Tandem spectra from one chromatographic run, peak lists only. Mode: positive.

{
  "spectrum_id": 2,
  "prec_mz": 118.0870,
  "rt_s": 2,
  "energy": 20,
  "m_z": [118.080, 118.087],
  "RelativeIntensity": [999, 686]
}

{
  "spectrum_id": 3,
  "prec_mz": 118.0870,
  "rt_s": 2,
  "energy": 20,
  "m_z": [118.084, 118.094],
  "RelativeIntensity": [381, 999]
}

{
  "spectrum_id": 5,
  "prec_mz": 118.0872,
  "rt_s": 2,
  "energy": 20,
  "m_z": [118.083],
  "RelativeIntensity": [999]
}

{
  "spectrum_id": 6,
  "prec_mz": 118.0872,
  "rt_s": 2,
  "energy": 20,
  "m_z": [118.076, 118.089, 118.105],
  "RelativeIntensity": [999, 189, 65]
}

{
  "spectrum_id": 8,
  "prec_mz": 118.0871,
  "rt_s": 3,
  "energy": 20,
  "m_z": [105.471, 118.086],
  "RelativeIntensity": [151, 999]
}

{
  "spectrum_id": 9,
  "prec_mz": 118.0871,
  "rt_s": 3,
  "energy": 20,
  "m_z": [118.083],
  "RelativeIntensity": [999]
}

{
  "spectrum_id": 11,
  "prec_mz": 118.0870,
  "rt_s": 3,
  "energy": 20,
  "m_z": [118.090],
  "RelativeIntensity": [999]
}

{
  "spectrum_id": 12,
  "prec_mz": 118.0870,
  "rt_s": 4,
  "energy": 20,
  "m_z": [118.084],
  "RelativeIntensity": [999]
}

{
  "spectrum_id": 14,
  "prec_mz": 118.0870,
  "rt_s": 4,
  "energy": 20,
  "m_z": [100.584, 118.090],
  "RelativeIntensity": [171, 999]
}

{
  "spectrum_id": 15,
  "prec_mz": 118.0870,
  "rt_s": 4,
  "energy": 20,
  "m_z": [118.083, 118.101],
  "RelativeIntensity": [999, 319]
}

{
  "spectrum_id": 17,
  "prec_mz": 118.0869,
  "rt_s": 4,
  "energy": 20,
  "m_z": [118.086],
  "RelativeIntensity": [999]
}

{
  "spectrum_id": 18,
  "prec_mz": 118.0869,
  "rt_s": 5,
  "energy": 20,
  "m_z": [118.082, 118.091],
  "RelativeIntensity": [766, 999]
}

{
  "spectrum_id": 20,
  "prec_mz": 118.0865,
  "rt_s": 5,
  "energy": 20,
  "m_z": [118.088, 118.116],
  "RelativeIntensity": [999, 62]
}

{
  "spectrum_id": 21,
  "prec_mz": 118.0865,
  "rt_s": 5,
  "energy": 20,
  "m_z": [118.070, 118.084, 118.090],
  "RelativeIntensity": [506, 542, 999]
}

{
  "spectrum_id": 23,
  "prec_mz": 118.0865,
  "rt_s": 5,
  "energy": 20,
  "m_z": [118.085],
  "RelativeIntensity": [999]
}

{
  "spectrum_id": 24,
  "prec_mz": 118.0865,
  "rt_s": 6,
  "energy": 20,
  "m_z": [118.078],
  "RelativeIntensity": [999]
}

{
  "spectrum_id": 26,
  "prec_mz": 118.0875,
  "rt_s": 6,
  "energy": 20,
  "m_z": [104.069, 107.038],
  "RelativeIntensity": [580, 999]
}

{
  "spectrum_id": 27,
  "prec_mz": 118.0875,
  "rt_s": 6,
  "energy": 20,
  "m_z": [118.087],
  "RelativeIntensity": [999]
}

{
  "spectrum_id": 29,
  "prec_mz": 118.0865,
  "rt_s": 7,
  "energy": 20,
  "m_z": [118.084, 118.089],
  "RelativeIntensity": [999, 591]
}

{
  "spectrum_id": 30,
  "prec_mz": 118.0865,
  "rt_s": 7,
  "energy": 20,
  "m_z": [118.089],
  "RelativeIntensity": [999]
}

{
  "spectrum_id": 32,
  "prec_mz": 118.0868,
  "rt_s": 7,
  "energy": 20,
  "m_z": [118.085, 118.094],
  "RelativeIntensity": [999, 318]
}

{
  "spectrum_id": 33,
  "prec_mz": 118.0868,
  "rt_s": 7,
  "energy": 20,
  "m_z": [118.093],
  "RelativeIntensity": [999]
}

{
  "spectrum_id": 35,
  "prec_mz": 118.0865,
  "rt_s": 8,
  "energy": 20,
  "m_z": [118.091],
  "RelativeIntensity": [999]
}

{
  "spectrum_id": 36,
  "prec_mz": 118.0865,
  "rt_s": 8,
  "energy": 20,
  "m_z": [118.087],
  "RelativeIntensity": [999]
}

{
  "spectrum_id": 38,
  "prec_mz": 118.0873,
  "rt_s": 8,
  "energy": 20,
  "m_z": [118.084, 118.092],
  "RelativeIntensity": [264, 999]
}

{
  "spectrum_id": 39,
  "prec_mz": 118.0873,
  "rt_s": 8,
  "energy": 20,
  "m_z": [118.076, 118.083],
  "RelativeIntensity": [999, 538]
}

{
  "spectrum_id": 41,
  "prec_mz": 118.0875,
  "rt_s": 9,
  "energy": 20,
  "m_z": [118.083],
  "RelativeIntensity": [999]
}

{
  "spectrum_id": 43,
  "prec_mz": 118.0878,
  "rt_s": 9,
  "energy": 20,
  "m_z": [110.753, 118.084],
  "RelativeIntensity": [999, 828]
}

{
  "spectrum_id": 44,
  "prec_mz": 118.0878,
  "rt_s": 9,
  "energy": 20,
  "m_z": [118.094],
  "RelativeIntensity": [999]
}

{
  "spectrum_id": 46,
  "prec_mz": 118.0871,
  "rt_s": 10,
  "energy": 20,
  "m_z": [116.906, 117.660, 118.088],
  "RelativeIntensity": [949, 999, 949]
}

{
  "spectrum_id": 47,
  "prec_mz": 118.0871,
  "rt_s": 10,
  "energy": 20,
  "m_z": [118.084],
  "RelativeIntensity": [999]
}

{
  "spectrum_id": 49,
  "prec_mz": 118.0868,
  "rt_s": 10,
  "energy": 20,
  "m_z": [118.086],
  "RelativeIntensity": [999]
}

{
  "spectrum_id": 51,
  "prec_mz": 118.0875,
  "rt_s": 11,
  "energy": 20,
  "m_z": [118.084, 118.091],
  "RelativeIntensity": [560, 999]
}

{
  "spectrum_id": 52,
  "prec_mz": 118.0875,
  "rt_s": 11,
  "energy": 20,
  "m_z": [118.089],
  "RelativeIntensity": [999]
}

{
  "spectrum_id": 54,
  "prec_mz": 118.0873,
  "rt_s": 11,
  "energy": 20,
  "m_z": [107.066, 118.088],
  "RelativeIntensity": [491, 999]
}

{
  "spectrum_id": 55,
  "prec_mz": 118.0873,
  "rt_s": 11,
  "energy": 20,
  "m_z": [118.085],
  "RelativeIntensity": [999]
}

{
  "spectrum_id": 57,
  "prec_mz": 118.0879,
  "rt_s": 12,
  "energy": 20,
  "m_z": [118.088],
  "RelativeIntensity": [999]
}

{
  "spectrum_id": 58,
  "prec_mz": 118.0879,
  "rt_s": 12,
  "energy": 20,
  "m_z": [118.017, 118.088],
  "RelativeIntensity": [999, 870]
}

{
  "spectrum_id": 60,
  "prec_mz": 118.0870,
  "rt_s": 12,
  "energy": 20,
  "m_z": [101.975, 118.085],
  "RelativeIntensity": [566, 999]
}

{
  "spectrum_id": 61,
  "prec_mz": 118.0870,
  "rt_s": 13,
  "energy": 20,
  "m_z": [118.090],
  "RelativeIntensity": [999]
}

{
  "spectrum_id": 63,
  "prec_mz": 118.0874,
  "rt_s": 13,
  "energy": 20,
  "m_z": [118.080, 118.091],
  "RelativeIntensity": [666, 999]
}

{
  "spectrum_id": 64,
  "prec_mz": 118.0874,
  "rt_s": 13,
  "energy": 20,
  "m_z": [118.093],
  "RelativeIntensity": [999]
}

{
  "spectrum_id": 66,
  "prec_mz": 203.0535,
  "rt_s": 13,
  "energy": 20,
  "m_z": [189.809, 203.057],
  "RelativeIntensity": [999, 916]
}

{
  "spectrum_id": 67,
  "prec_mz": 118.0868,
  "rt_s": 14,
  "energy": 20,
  "m_z": [118.091],
  "RelativeIntensity": [999]
}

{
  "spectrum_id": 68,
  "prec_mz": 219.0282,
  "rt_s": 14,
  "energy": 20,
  "m_z": [102.058, 119.050, 123.044, 130.065, 149.078],
  "RelativeIntensity": [634, 634, 926, 975, 999]
}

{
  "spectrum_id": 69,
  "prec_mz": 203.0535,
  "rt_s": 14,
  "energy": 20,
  "m_z": [118.068, 120.090, 129.063, 143.071, 144.084, 145.053, 147.061, 149.031],
  "RelativeIntensity": [695, 594, 348, 796, 376, 362, 999, 290]
}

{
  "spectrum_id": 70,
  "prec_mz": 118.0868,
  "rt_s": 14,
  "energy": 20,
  "m_z": [118.079, 118.089, 118.102],
  "RelativeIntensity": [530, 999, 622]
}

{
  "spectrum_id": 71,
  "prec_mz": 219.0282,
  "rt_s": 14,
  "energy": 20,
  "m_z": [104.996, 107.055, 119.051, 127.033, 147.041],
  "RelativeIntensity": [306, 266, 253, 999, 280]
}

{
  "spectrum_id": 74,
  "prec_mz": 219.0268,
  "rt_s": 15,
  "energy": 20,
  "m_z": [103.055, 119.075, 123.041, 126.049, 136.076, 144.063, 147.041, 160.993],
  "RelativeIntensity": [999, 454, 472, 454, 726, 345, 345, 363]
}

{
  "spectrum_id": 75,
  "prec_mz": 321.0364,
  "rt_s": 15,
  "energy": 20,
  "m_z": [119.907, 121.031, 155.021],
  "RelativeIntensity": [620, 827, 999]
}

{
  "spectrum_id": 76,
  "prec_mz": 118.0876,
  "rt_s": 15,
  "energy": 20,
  "m_z": [118.066],
  "RelativeIntensity": [999]
}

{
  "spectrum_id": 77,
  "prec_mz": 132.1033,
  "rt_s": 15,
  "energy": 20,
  "m_z": [119.029, 119.035],
  "RelativeIntensity": [999, 827]
}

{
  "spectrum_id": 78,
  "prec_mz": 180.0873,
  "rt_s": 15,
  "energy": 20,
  "m_z": [103.052, 109.036, 119.051, 127.044, 137.103],
  "RelativeIntensity": [97, 178, 999, 254, 119]
}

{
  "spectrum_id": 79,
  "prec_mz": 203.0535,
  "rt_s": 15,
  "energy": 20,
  "m_z": [102.091, 103.057, 103.062, 107.047, 112.040, 117.054, 117.063, 118.065, 119.081, 120.078, 123.048, 127.037, 143.077, 146.057, 146.068, 146.143, 149.022, 188.076],
  "RelativeIntensity": [51, 275, 174, 44, 44, 44, 93, 158, 145, 999, 51, 60, 51, 491, 89, 53, 49, 80]
}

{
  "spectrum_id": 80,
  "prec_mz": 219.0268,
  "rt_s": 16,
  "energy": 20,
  "m_z": [123.042, 127.043, 135.048, 136.080, 137.107, 146.067, 149.021, 179.110],
  "RelativeIntensity": [648, 438, 579, 999, 350, 666, 543, 333]
}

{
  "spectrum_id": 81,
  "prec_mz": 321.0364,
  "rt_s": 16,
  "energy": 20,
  "m_z": [113.063, 121.101, 133.984, 136.069, 142.028, 163.072, 179.108],
  "RelativeIntensity": [526, 578, 710, 999, 631, 500, 920]
}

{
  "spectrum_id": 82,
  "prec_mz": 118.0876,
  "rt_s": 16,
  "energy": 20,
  "m_z": [118.085],
  "RelativeIntensity": [999]
}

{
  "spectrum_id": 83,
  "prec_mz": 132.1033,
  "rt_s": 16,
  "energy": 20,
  "m_z": [119.042, 119.072],
  "RelativeIntensity": [999, 58]
}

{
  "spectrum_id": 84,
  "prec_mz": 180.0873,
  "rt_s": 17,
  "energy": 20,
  "m_z": [101.027, 109.033, 119.042, 119.053, 127.020, 127.043, 127.072, 127.101, 128.040, 136.075, 136.083, 137.055, 147.051],
  "RelativeIntensity": [79, 89, 31, 54, 39, 999, 36, 30, 33, 98, 71, 33, 33]
}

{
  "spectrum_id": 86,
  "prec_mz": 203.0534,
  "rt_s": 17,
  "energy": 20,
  "m_z": [104.101, 115.047, 115.062, 117.068, 118.065, 120.082, 120.096, 130.073, 132.074, 132.085, 142.071, 144.076, 144.087, 144.097, 146.061, 159.095, 170.053, 170.064],
  "RelativeIntensity": [201, 879, 169, 115, 999, 333, 99, 464, 163, 88, 126, 121, 126, 89, 961, 123, 115, 104]
}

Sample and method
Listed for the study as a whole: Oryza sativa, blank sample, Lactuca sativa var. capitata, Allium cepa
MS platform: Waters Xevo G2 Q-Tof
Run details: organism: Cucurbita pepo var. melopepo; tissue: fruit storage parenchyma(fruit flesh)
Data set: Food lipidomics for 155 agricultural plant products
